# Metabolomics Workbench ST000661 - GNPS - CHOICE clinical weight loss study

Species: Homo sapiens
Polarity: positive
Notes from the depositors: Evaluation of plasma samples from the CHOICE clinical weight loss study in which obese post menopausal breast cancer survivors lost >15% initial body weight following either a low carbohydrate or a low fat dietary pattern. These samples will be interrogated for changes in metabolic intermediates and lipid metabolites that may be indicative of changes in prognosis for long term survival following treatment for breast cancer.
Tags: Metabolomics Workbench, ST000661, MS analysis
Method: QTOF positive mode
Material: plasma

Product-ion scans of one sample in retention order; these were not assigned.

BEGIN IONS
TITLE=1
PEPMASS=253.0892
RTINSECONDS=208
59.0640 375
116.9685 749
134.9779 55
195.0359 999
253.0898 100
END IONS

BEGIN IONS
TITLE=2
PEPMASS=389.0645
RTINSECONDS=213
116.9683 377
134.9783 50
195.0358 999
371.0532 162
389.0647 71
END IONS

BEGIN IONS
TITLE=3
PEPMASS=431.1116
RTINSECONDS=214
116.9658 245
134.9788 63
195.0345 619
237.0822 999
431.1160 74
END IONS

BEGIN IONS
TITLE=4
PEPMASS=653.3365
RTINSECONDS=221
329.0998 52
353.0001 90
369.1811 111
409.0751 78
447.2172 81
541.1523 783
597.2259 999
636.3162 121
653.3314 123
END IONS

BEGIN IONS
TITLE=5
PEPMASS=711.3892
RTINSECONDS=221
59.0648 569
59.0773 105
517.3251 62
651.3543 210
657.4039 140
693.3262 289
711.3923 999
END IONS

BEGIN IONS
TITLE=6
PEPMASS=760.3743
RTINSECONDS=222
163.1095 150
195.0337 54
219.1684 100
371.0590 111
372.0546 74
486.1436 148
566.0797 92
648.2402 253
704.3071 949
760.3804 999
END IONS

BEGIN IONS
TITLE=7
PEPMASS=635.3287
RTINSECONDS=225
219.1713 22
271.2056 25
335.1753 55
440.9750 127
523.1961 103
579.2653 461
635.3240 999
END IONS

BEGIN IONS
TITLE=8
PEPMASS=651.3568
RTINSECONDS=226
116.9699 23
134.9772 50
165.0305 51
195.0320 261
299.1454 37
303.1244 19
353.1826 250
353.2077 20
429.1887 22
651.3497 999
END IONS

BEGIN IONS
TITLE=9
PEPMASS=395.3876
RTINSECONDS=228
98.9398 59
114.9344 51
140.9867 99
151.1467 83
195.0371 205
201.0448 999
232.9839 163
233.9898 236
335.0595 181
359.3667 45
END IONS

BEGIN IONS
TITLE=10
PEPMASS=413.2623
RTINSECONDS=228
148.8878 160
219.0242 101
219.1025 76
232.9819 908
250.9901 99
293.0052 999
301.1375 59
311.0191 201
353.0425 96
END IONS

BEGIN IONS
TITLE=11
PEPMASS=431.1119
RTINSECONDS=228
116.9681 218
134.9772 86
195.0362 819
237.0840 999
431.1150 148
END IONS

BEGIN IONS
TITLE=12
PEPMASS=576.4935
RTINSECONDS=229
109.1019 57
237.1861 50
266.2125 71
279.2325 405
541.4672 260
558.4561 129
559.4717 999
576.4976 628
END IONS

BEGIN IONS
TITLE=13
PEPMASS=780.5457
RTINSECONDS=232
184.0712 462
495.4047 22
597.4935 48
780.5507 999
END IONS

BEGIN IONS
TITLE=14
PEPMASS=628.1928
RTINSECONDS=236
223.0647 221
266.9991 250
281.0517 201
341.0193 165
355.0705 901
371.1004 999
429.0891 150
445.1241 265
611.1643 110
628.1929 556
END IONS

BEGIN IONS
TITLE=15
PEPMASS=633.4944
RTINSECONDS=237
116.9688 115
184.0727 361
195.0361 999
571.1781 44
633.4929 608
END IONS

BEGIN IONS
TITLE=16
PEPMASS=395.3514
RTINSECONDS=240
95.0934 99
140.9844 109
150.0276 100
201.0437 999
219.0496 121
232.9716 124
232.9888 124
335.0435 149
335.3327 187
377.3332 158
END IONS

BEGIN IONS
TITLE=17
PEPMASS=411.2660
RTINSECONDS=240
175.0154 244
217.0174 999
231.0782 152
355.2025 221
411.2680 304
END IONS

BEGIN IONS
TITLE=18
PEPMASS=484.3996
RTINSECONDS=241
175.0167 199
231.0767 125
355.2028 362
411.2662 999
END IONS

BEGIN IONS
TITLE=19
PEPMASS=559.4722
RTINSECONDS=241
165.0935 104
189.1507 34
429.3792 219
447.3969 79
541.4291 58
541.4652 116
559.4725 999
END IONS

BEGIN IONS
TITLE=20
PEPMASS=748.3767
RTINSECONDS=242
294.0860 99
506.1844 49
542.2169 126
748.3760 999
END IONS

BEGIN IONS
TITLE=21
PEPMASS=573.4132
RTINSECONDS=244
59.0647 149
59.0722 61
116.9675 86
134.9780 103
195.0357 999
359.2605 50
415.2660 108
555.1032 250
556.4534 250
573.4072 635
END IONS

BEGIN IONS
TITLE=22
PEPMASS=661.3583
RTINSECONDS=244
116.9696 134
195.0353 979
661.3570 999
END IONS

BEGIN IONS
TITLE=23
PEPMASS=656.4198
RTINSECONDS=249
165.0911 51
195.0368 999
427.3495 47
444.3900 434
462.3974 874
582.2425 55
583.2590 553
600.2390 168
639.3094 290
639.3342 203
END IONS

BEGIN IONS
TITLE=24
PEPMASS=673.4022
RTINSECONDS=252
116.9651 266
195.0341 999
219.1774 99
477.9672 195
508.9969 50
525.0030 205
548.0302 209
560.0628 370
655.2327 172
673.4068 885
END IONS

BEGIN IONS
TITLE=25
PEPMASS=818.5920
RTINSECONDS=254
184.0724 257
759.4475 13
800.5782 294
818.5870 999
END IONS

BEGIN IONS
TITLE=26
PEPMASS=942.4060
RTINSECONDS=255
116.9705 47
134.9738 84
195.0358 999
748.3613 328
942.4150 973
END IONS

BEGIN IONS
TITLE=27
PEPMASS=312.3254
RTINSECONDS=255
118.0869 697
195.0386 28
312.3275 999
END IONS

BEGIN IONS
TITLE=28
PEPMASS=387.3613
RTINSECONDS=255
116.9713 491
193.0598 105
195.0359 999
327.0750 457
369.0365 663
387.3572 514
END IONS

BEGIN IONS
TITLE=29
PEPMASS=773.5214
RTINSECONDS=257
184.0743 107
195.0402 38
579.4592 412
669.2853 33
713.4300 98
732.4447 34
735.4312 23
773.5255 999
END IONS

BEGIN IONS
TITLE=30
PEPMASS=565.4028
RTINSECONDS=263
116.9672 41
195.0360 245
310.9981 44
329.0080 145
371.0542 999
END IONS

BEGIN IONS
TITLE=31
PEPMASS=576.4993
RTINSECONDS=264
279.2318 479
279.2573 91
305.2472 49
375.3255 74
447.3467 59
523.4396 44
541.4675 127
559.4698 999
576.4954 543
END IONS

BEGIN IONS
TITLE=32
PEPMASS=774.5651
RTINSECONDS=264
184.0725 200
756.5531 450
774.5601 999
END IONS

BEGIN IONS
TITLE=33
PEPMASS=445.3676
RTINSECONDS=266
116.9704 78
151.0723 89
165.0876 56
165.1003 130
203.1044 185
217.1201 177
385.0861 57
427.0099 60
427.3588 437
428.3607 999
END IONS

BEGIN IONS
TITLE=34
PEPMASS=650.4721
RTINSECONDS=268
125.0241 23
184.0718 493
202.0723 46
220.0807 117
302.1246 27
650.4735 999
END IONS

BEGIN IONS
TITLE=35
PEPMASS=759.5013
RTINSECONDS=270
184.0716 716
219.1725 258
371.0545 122
429.3689 225
489.2230 105
565.4782 86
699.2247 96
699.3758 264
699.4784 96
759.4967 999
END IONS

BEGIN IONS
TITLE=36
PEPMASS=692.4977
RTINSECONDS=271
184.0747 90
195.0316 40
447.7614 90
472.4571 62
490.4539 53
595.2353 35
632.1685 179
632.1929 107
662.9719 147
692.4976 999
END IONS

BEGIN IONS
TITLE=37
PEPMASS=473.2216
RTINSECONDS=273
147.0204 100
147.1172 41
229.0025 40
305.0337 46
361.0965 86
417.1593 999
473.2215 375
END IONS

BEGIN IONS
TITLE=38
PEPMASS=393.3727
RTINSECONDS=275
67.0615 220
109.1034 757
149.0222 999
150.0264 71
167.0284 75
167.0367 75
195.0351 295
261.1511 93
376.2680 336
393.3706 866
END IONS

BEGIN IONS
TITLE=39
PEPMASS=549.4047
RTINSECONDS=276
145.1005 144
171.1196 156
185.1284 98
195.0324 223
283.2018 261
321.0300 599
377.0874 294
489.2100 493
490.9552 159
549.4042 999
END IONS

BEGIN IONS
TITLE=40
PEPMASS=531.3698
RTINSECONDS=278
59.0634 110
59.0694 123
59.0758 36
531.3658 999
END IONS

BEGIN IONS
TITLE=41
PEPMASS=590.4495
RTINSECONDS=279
395.0760 338
396.0804 44
396.0898 329
590.4579 999
END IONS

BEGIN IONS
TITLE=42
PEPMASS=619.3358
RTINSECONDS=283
184.0748 392
431.1365 999
509.1809 434
565.2424 915
END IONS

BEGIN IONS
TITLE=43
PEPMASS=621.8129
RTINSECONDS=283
215.1434 76
223.0522 338
271.2062 163
279.1148 255
335.1775 190
397.0607 98
433.1543 171
453.1230 383
509.1851 999
565.2480 541
END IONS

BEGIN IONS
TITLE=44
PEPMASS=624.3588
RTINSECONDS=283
223.0521 169
224.0564 158
280.1192 124
455.1299 244
456.1314 243
510.1892 145
511.1905 620
512.1935 999
567.2516 256
568.2559 932
END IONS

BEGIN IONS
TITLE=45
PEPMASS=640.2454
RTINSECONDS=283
454.1229 45
510.1881 155
511.1913 188
566.2516 103
567.2557 158
622.3134 330
623.3161 999
END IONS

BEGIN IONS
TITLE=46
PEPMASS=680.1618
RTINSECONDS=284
59.0641 367
60.0666 68
335.1755 43
453.1313 58
509.1834 341
565.2574 263
621.3061 999
621.3552 51
622.3163 280
678.2211 220
END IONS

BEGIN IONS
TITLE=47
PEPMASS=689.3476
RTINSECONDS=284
69.0474 160
621.3114 73
628.3228 12
629.3305 86
689.3475 999
END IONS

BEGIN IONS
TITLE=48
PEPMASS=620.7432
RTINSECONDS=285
215.1455 90
223.0522 82
241.1952 46
271.2048 170
279.1124 176
335.1800 283
397.0539 97
453.1216 328
509.1859 999
565.2523 683
END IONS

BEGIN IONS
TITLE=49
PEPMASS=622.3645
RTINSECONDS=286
223.0525 216
279.1154 171
280.1185 148
336.1815 176
453.1236 192
454.1270 309
509.1859 394
510.1895 999
565.2484 142
566.2522 713
END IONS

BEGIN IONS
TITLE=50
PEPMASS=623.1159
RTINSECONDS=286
223.0531 267
224.0563 180
279.1132 217
336.1814 193
454.1308 370
509.1890 229
510.1899 999
511.1905 285
566.2532 742
567.2558 318
END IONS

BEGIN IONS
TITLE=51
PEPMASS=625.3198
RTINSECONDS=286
237.0813 62
279.1115 79
453.1298 76
509.1870 319
512.2180 66
513.1910 174
565.2474 805
568.2693 93
569.2587 139
625.3229 999
END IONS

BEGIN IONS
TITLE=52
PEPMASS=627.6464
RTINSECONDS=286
247.0711 66
359.1978 60
433.4067 219
434.4056 999
510.2034 190
511.1901 285
566.2587 50
567.2538 501
END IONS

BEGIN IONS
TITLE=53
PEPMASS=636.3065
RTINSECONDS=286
355.8792 40
371.8588 41
441.9863 999
509.1844 192
534.9966 197
618.0123 890
618.0400 88
619.2811 371
621.3152 442
END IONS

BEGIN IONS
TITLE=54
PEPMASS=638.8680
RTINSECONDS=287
223.0517 56
279.1146 53
335.1767 60
453.1227 87
509.1859 301
565.2484 221
621.3109 999
622.3149 97
END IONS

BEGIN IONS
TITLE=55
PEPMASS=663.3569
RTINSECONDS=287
335.1794 143
453.1223 96
454.1191 89
509.1875 252
510.1916 207
565.2529 214
566.2531 178
621.3130 633
622.3102 999
663.3555 209
END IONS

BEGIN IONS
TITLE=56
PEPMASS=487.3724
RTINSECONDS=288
165.0894 74
189.0916 114
203.1054 86
232.9824 215
324.9051 172
427.0112 999
427.3561 370
427.3855 73
445.0246 117
445.3732 266
END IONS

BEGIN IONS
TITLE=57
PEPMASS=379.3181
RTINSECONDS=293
149.0255 583
154.9358 38
195.0371 128
214.9490 45
379.3164 999
END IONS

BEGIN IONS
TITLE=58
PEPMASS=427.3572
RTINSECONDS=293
135.1162 16
165.0913 387
165.1013 155
203.1443 95
205.1215 144
217.0210 39
399.3707 134
427.3608 999
END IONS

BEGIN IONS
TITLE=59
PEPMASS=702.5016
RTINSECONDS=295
184.0745 349
281.0592 30
355.0681 65
371.1024 69
429.1000 15
445.1127 98
485.3583 20
702.5074 999
END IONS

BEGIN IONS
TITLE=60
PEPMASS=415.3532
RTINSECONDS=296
123.0950 34
149.0965 114
151.0755 444
163.0754 65
191.1047 56
303.0831 167
303.1003 53
313.2878 54
355.0764 57
415.3576 999
END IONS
